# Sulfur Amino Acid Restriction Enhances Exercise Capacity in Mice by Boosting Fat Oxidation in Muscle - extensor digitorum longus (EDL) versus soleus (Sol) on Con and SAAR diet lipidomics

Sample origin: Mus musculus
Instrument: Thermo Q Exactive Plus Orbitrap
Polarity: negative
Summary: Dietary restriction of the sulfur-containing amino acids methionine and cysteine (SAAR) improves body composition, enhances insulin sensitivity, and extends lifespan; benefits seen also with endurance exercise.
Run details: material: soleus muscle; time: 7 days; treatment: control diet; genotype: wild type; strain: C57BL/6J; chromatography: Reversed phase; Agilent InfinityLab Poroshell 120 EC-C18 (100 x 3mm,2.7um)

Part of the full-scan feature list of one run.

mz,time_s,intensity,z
662.913,992,1.4e5,-
551.338,992,1.2e5,-
327.181,992,9.7e4,-
786.603,992,9.6e4,-
726.534,994,9.5e5,-
912.714,994,8.1e5,1
979.744,994,6.1e5,1
944.657,994,4.2e5,1
908.682,994,2.2e5,1
659.526,994,2.1e5,-
501.431,994,2.0e5,-
725.533,994,1.9e5,-
680.108,994,1.8e5,-
894.684,994,1.4e5,-
930.649,994,1.2e5,-
557.436,994,1.2e5,-
665.966,994,1.0e5,-
742.333,995,5.7e5,1
834.660,995,4.7e5,1
627.558,995,3.3e5,1
861.676,995,2.9e5,-
987.522,995,1.8e5,-
789.629,995,1.8e5,-
989.516,995,1.8e5,-
761.739,995,1.6e5,-
903.799,995,1.3e5,1
875.769,995,1.3e5,-
635.526,995,1.3e5,-
591.576,995,1.2e5,-
951.541,995,1.1e5,-
866.340,995,9.6e4,-
666.604,996,1.0e6,1
654.579,996,7.2e5,1
806.607,996,5.1e5,1
571.452,996,3.4e5,1
780.372,996,2.5e5,-
782.371,996,2.1e5,-
642.561,996,1.9e5,-
641.536,996,1.3e5,-
964.773,996,1.2e5,-
